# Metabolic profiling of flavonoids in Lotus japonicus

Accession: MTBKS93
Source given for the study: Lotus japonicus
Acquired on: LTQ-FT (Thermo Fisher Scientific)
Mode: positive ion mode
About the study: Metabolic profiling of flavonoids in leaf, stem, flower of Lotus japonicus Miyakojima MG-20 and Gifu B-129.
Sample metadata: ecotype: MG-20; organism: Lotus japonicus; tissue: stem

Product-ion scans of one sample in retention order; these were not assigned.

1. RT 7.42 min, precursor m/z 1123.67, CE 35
[863.46,25]
[994.60,69]
[995.64,38]
[1037.66,45]
[1038.71,29]
[1065.64,1000]
[1066.64,620]
[1067.65,214]
[1095.69,33]
[1096.68,22]
[1105.70,259]
[1106.72,136]
[1107.77,52]

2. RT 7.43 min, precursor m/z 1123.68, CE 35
[994.54,62]
[995.57,47]
[1037.62,35]
[1038.75,24]
[1065.65,1000]
[1066.66,570]
[1067.60,156]
[1095.63,41]
[1105.63,225]
[1106.71,158]
[1107.79,54]

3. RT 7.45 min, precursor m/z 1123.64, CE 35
[863.39,21]
[898.50,24]
[994.50,76]
[995.59,54]
[1037.66,30]
[1038.59,27]
[1065.66,1000]
[1066.67,588]
[1067.63,214]
[1095.67,27]
[1096.80,24]
[1105.67,220]
[1106.68,151]
[1107.72,74]

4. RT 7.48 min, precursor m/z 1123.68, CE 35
[863.51,21]
[994.56,51]
[995.69,48]
[1037.63,40]
[1038.63,22]
[1065.64,1000]
[1066.65,586]
[1067.71,183]
[1095.66,34]
[1105.63,227]
[1106.66,144]
[1107.64,46]

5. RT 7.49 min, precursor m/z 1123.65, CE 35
[863.57,36]
[864.57,20]
[994.54,67]
[995.62,51]
[1037.61,31]
[1038.57,22]
[1065.61,1000]
[1066.61,661]
[1067.71,195]
[1095.54,37]
[1105.64,252]
[1106.60,174]
[1107.61,53]

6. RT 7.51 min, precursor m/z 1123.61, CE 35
[863.46,21]
[898.46,23]
[994.49,77]
[995.53,44]
[1037.61,37]
[1038.60,23]
[1065.59,1000]
[1066.62,695]
[1067.72,199]
[1095.55,40]
[1096.65,30]
[1105.63,249]
[1106.68,168]
[1107.73,62]

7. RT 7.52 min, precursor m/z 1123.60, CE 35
[863.49,26]
[994.62,66]
[995.62,42]
[1037.60,31]
[1038.63,28]
[1065.61,1000]
[1066.62,628]
[1067.66,157]
[1095.65,41]
[1096.67,20]
[1105.64,237]
[1106.63,151]
[1107.62,36]

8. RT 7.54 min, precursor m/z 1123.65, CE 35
[863.54,32]
[994.66,91]
[995.62,46]
[1037.61,40]
[1038.62,30]
[1065.61,1000]
[1066.59,637]
[1067.63,222]
[1095.78,32]
[1096.68,25]
[1105.64,265]
[1106.65,168]
[1107.71,61]

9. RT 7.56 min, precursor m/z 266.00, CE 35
[168.91,30]
[249.05,1000]

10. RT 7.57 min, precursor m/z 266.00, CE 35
[249.07,1000]

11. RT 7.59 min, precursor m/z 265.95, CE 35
[249.04,1000]

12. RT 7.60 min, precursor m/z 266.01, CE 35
[249.03,1000]

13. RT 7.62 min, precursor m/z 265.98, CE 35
[168.98,21]
[247.00,30]
[249.04,1000]

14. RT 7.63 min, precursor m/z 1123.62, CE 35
[994.56,73]
[995.55,41]
[1037.64,35]
[1038.74,26]
[1065.65,1000]
[1066.66,585]
[1067.77,166]
[1095.63,33]
[1096.60,23]
[1105.67,250]
[1106.65,133]
[1107.63,51]

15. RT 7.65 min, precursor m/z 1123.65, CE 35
[863.45,26]
[898.52,21]
[994.62,76]
[995.59,44]
[1037.58,45]
[1038.57,26]
[1065.58,1000]
[1066.62,667]
[1067.67,224]
[1095.68,41]
[1096.75,25]
[1105.65,239]
[1106.70,181]
[1107.85,49]

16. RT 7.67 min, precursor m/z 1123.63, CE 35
[863.62,22]
[994.59,72]
[995.56,28]
[1037.72,39]
[1038.59,21]
[1065.61,1000]
[1066.65,575]
[1067.70,177]
[1095.63,39]
[1096.72,29]
[1105.65,271]
[1106.65,117]
[1107.64,58]

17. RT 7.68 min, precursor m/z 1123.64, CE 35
[863.46,36]
[994.63,73]
[995.65,41]
[1037.62,41]
[1038.64,25]
[1065.57,1000]
[1066.63,667]
[1067.70,169]
[1095.72,27]
[1096.71,22]
[1105.64,216]
[1106.62,145]
[1107.69,53]

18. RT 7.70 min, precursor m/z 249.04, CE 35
[100.96,44]
[114.99,319]
[117.01,117]
[153.95,100]
[172.99,1000]
[174.25,36]
[175.15,60]
[183.03,23]
[208.01,22]
[231.05,54]

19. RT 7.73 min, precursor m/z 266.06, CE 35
[249.01,1000]

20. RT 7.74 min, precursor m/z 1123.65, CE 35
[863.46,47]
[994.65,69]
[995.66,46]
[1037.62,48]
[1038.55,32]
[1065.64,1000]
[1066.62,750]
[1067.61,186]
[1095.52,32]
[1105.64,249]
[1106.68,167]
[1107.77,48]

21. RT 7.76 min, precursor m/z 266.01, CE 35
[249.18,1000]

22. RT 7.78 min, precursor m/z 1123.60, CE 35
[863.37,21]
[994.63,63]
[995.62,45]
[1037.54,33]
[1038.63,25]
[1065.64,1000]
[1066.64,603]
[1067.70,186]
[1095.54,43]
[1096.57,21]
[1105.64,238]
[1106.65,138]
[1107.63,34]

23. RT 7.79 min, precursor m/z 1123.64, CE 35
[863.52,23]
[994.54,76]
[995.65,41]
[1037.60,49]
[1038.56,34]
[1065.60,1000]
[1066.61,640]
[1067.59,178]
[1095.58,37]
[1096.55,21]
[1105.57,231]
[1106.64,172]
[1107.74,43]

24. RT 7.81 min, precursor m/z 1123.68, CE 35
[863.43,26]
[994.66,64]
[995.57,50]
[1037.58,35]
[1038.61,28]
[1065.64,1000]
[1066.63,611]
[1067.61,208]
[1095.70,27]
[1096.66,28]
[1105.59,237]
[1106.61,140]
[1107.71,59]

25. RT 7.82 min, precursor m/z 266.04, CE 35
[249.03,1000]

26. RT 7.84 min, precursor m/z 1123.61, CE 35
[863.43,23]
[994.56,71]
[995.59,44]
[1037.67,36]
[1065.63,1000]
[1066.64,596]
[1067.63,202]
[1095.59,39]
[1096.71,21]
[1105.67,221]
[1106.63,155]
[1107.70,61]

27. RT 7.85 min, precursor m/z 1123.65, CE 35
[863.46,30]
[898.65,22]
[994.59,64]
[995.73,36]
[1037.59,34]
[1038.70,25]
[1065.63,1000]
[1066.64,577]
[1067.68,178]
[1095.64,32]
[1105.68,221]
[1106.66,144]
[1107.70,49]

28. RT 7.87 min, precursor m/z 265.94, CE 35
[249.06,1000]

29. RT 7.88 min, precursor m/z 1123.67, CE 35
[863.55,26]
[898.54,30]
[994.62,72]
[995.59,33]
[1037.61,34]
[1065.61,1000]
[1066.59,620]
[1067.57,196]
[1095.63,33]
[1096.72,22]
[1105.62,225]
[1106.64,145]
[1107.74,62]

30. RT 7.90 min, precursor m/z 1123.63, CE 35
[863.44,28]
[994.60,63]
[995.68,43]
[1037.69,38]
[1038.58,24]
[1065.66,1000]
[1066.63,610]
[1067.72,183]
[1095.72,26]
[1105.70,221]
[1106.69,171]
[1107.75,49]

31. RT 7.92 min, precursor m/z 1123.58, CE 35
[863.44,29]
[864.48,27]
[994.62,69]
[995.56,46]
[1037.54,24]
[1038.62,23]
[1065.57,1000]
[1066.60,653]
[1067.71,202]
[1095.59,29]
[1096.59,25]
[1105.59,256]
[1106.63,141]
[1107.72,50]

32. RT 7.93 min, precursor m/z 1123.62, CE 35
[863.37,32]
[994.60,63]
[995.59,48]
[1037.54,22]
[1038.62,22]
[1065.59,1000]
[1066.61,603]
[1067.59,172]
[1095.60,28]
[1096.58,23]
[1105.63,258]
[1106.65,120]
[1107.64,45]

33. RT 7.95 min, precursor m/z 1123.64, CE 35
[863.48,20]
[898.66,22]
[994.57,68]
[995.62,50]
[1037.51,32]
[1038.70,31]
[1065.59,1000]
[1066.62,627]
[1067.61,183]
[1095.66,34]
[1105.60,219]
[1106.62,150]
[1107.77,50]

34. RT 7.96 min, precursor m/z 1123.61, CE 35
[863.51,24]
[994.55,81]
[995.64,42]
[1037.57,33]
[1038.68,26]
[1065.61,1000]
[1066.66,594]
[1067.65,163]
[1095.62,41]
[1096.70,22]
[1105.61,237]
[1106.60,159]
[1107.70,45]

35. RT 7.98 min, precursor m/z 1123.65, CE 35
[863.45,29]
[994.51,70]
[995.57,44]
[1037.65,35]
[1038.68,24]
[1065.60,1000]
[1066.63,621]
[1067.73,195]
[1095.62,20]
[1096.76,22]
[1105.65,226]
[1106.71,158]
[1107.67,54]

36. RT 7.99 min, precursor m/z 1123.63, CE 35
[864.60,20]
[994.48,72]
[995.54,51]
[1037.67,43]
[1038.50,28]
[1061.78,21]
[1065.64,1000]
[1066.66,667]
[1067.71,190]
[1095.63,31]
[1096.74,22]
[1105.65,239]
[1106.70,168]
[1107.73,59]

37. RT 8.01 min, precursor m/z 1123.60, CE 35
[863.36,25]
[994.62,62]
[995.67,41]
[1037.56,36]
[1038.66,23]
[1065.58,1000]
[1066.60,645]
[1067.60,225]
[1095.56,38]
[1096.62,26]
[1105.60,210]
[1106.66,152]
[1107.71,54]

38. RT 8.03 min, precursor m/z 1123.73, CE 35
[863.36,30]
[994.57,98]
[995.59,31]
[1037.65,38]
[1038.62,21]
[1065.66,1000]
[1066.62,581]
[1067.63,198]
[1095.61,40]
[1096.72,23]
[1105.68,223]
[1106.67,154]
[1107.69,62]

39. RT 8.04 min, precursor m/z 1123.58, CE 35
[863.52,29]
[994.55,73]
[995.61,36]
[1037.61,31]
[1065.64,1000]
[1066.65,569]
[1067.77,164]
[1095.69,23]
[1105.63,218]
[1106.66,155]
[1107.70,48]

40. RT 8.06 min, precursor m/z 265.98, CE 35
[249.00,1000]

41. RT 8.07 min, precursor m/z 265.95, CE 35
[247.06,26]
[249.05,1000]

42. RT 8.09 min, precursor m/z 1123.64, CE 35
[863.53,27]
[864.66,23]
[994.50,74]
[995.45,60]
[1037.58,45]
[1038.70,26]
[1065.61,1000]
[1066.67,665]
[1067.58,187]
[1095.73,21]
[1105.66,189]
[1106.62,152]
[1107.64,62]

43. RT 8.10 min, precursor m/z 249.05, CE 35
[100.95,54]
[114.96,306]
[117.10,141]
[172.97,1000]
[174.00,38]
[175.02,69]
[207.92,30]
[231.11,52]

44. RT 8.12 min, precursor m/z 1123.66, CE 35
[863.51,24]
[994.53,74]
[995.59,40]
[1037.58,36]
[1038.62,27]
[1061.59,20]
[1065.61,1000]
[1066.63,639]
[1067.65,209]
[1095.65,39]
[1096.73,22]
[1105.67,250]
[1106.65,155]
[1107.65,63]

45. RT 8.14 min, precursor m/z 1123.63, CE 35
[863.38,24]
[898.55,21]
[994.62,75]
[995.58,48]
[1037.63,35]
[1038.66,25]
[1065.65,1000]
[1066.64,622]
[1067.62,176]
[1095.58,40]
[1096.67,29]
[1105.68,241]
[1106.67,151]
[1107.76,49]

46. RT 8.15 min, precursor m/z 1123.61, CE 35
[863.57,22]
[994.61,63]
[995.59,46]
[1037.65,32]
[1038.66,20]
[1065.64,1000]
[1066.67,605]
[1067.76,165]
[1095.64,32]
[1096.70,21]
[1105.65,216]
[1106.66,162]
[1107.67,45]

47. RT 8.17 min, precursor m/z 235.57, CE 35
[85.98,1000]
[87.12,61]
[191.08,22]

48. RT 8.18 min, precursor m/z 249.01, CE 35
[101.03,53]
[114.97,291]
[117.05,95]
[172.97,1000]
[174.02,22]
[174.97,66]
[208.00,31]
[230.98,52]

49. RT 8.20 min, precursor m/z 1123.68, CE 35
[863.55,28]
[994.57,85]
[995.61,44]
[1037.64,31]
[1038.68,28]
[1065.62,1000]
[1066.67,611]
[1067.66,210]
[1095.61,38]
[1105.67,245]
[1106.71,137]
[1107.80,59]

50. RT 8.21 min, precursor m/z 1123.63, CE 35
[994.60,89]
[995.49,41]
[1037.61,39]
[1038.57,28]
[1065.61,1000]
[1066.60,656]
[1067.64,190]
[1095.62,31]
[1096.58,27]
[1105.61,242]
[1106.69,156]
[1107.68,52]

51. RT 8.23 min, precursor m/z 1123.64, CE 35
[994.58,69]
[995.56,47]
[1037.46,34]
[1038.58,24]
[1065.57,1000]
[1066.59,661]
[1067.70,180]
[1095.59,33]
[1105.59,247]
[1106.56,158]
[1107.77,52]

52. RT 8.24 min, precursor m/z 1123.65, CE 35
[863.49,23]
[994.60,77]
[995.64,40]
[1037.68,29]
[1038.64,24]
[1065.61,1000]
[1066.63,624]
[1067.62,205]
[1095.72,38]
[1096.68,22]
[1105.62,204]
[1106.63,151]
[1107.77,43]

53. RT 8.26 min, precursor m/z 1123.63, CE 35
[863.43,23]
[994.59,77]
[995.61,39]
[1037.64,31]
[1038.71,24]
[1065.62,1000]
[1066.62,582]
[1067.64,171]
[1095.67,34]
[1096.67,21]
[1105.60,232]
[1106.68,154]
[1107.73,51]

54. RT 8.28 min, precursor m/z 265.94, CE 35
[247.03,24]
[249.07,1000]

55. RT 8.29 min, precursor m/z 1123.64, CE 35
[863.39,23]
[898.68,22]
[994.57,74]
[995.66,46]
[1037.62,33]
[1038.66,28]
[1065.58,1000]
[1066.61,669]
[1067.69,191]
[1095.53,39]
[1105.66,288]
[1106.59,139]
[1107.80,60]

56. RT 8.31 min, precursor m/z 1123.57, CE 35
[863.45,25]
[994.57,71]
[995.56,39]
[1037.63,36]
[1038.60,23]
[1065.61,1000]
[1066.65,604]
[1067.66,151]
[1095.59,29]
[1096.64,21]
[1105.66,210]
[1106.65,148]
[1107.69,46]

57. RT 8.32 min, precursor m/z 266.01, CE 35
[249.07,1000]

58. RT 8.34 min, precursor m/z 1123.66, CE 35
[863.48,27]
[898.57,21]
[994.56,73]
[995.57,45]
[1037.62,36]
[1038.65,24]
[1065.59,1000]
[1066.63,694]
[1067.65,180]
[1095.56,47]
[1105.65,241]
[1106.67,149]
[1107.73,49]

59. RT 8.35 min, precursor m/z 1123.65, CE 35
[863.48,20]
[994.61,78]
[995.59,43]
[1037.67,31]
[1038.68,34]
[1065.61,1000]
[1066.59,583]
[1067.74,199]
[1095.62,34]
[1105.66,231]
[1106.66,156]
[1107.74,61]

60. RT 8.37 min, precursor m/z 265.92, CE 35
[247.09,28]
[249.12,1000]
